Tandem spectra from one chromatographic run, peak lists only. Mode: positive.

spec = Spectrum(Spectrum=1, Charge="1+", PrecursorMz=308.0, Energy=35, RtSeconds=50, mz_values=[175.1, 180.1, 202.0, 208.1, 209.2, 238.0, 244.1, 245.1, 266.0, 280.0], intensity_values=[11, 2, 28, 6, 7, 4, 91, 13, 54, 100])

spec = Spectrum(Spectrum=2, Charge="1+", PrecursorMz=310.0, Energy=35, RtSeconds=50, mz_values=[177.1, 202.1, 204.0, 209.1, 244.0, 245.4, 246.1, 247.1, 267.9, 281.9], intensity_values=[5, 10, 20, 5, 26, 10, 49, 7, 54, 100])

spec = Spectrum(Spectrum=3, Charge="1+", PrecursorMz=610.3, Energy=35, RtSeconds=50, mz_values=[195.0, 365.3, 368.2, 397.3, 398.2, 436.1, 448.2, 449.3, 577.3, 578.3], intensity_values=[13, 12, 10, 87, 26, 15, 100, 27, 17, 11])

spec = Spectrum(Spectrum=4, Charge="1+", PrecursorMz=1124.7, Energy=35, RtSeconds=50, mz_values=[994.5, 995.6, 1037.7, 1038.6, 1065.7, 1066.7, 1095.7, 1096.7, 1105.7, 1106.7], intensity_values=[5, 6, 2, 4, 58, 100, 3, 3, 12, 26])

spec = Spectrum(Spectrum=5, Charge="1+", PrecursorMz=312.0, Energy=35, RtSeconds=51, mz_values=[204.0, 206.1, 210.2, 211.2, 246.1, 247.1, 248.0, 269.9, 282.9, 284.0], intensity_values=[22, 10, 7, 7, 60, 17, 32, 49, 13, 100])

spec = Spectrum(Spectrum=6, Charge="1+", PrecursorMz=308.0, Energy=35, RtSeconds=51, mz_values=[175.0, 180.1, 202.0, 208.1, 209.2, 238.1, 244.0, 245.2, 266.0, 280.1], intensity_values=[9, 3, 28, 7, 8, 3, 83, 12, 52, 100])

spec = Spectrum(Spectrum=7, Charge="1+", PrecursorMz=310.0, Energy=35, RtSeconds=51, mz_values=[177.1, 202.1, 204.1, 208.2, 209.1, 244.0, 246.0, 247.1, 268.0, 282.1], intensity_values=[6, 11, 15, 5, 8, 25, 54, 8, 53, 100])

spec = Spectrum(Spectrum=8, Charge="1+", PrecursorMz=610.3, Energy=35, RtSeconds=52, mz_values=[195.1, 365.2, 368.2, 397.2, 398.2, 436.2, 448.2, 449.2, 577.3, 578.3], intensity_values=[13, 11, 11, 92, 25, 12, 100, 26, 22, 8])

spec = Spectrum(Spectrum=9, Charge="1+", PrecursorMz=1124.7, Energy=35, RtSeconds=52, mz_values=[994.6, 995.7, 1037.7, 1038.7, 1065.7, 1066.6, 1095.7, 1096.7, 1105.7, 1106.7], intensity_values=[8, 7, 3, 3, 100, 91, 3, 4, 23, 25])

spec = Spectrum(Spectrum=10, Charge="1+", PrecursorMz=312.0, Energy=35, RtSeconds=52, mz_values=[177.0, 204.1, 206.1, 210.1, 211.2, 246.0, 247.1, 248.1, 269.9, 284.0], intensity_values=[6, 17, 7, 4, 6, 60, 12, 24, 55, 100])

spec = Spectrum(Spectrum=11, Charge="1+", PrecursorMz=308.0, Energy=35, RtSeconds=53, mz_values=[175.1, 180.2, 202.0, 208.1, 209.1, 238.0, 244.1, 245.1, 265.9, 280.1], intensity_values=[8, 3, 28, 6, 8, 3, 93, 14, 52, 100])

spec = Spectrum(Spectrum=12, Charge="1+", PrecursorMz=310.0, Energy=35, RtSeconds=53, mz_values=[177.0, 202.1, 204.0, 209.0, 244.1, 245.1, 246.1, 247.1, 268.0, 282.0], intensity_values=[5, 10, 13, 7, 28, 6, 60, 9, 58, 100])

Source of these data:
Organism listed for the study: Brassica oleracea var. capitata
Instrument: LTQ-FT (Thermo Fisher Scientific)
This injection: cultivar: YR Seisyun; tissue: leaf; organism: Brassica oleracea var. capitata; treatment: 0t compost
Data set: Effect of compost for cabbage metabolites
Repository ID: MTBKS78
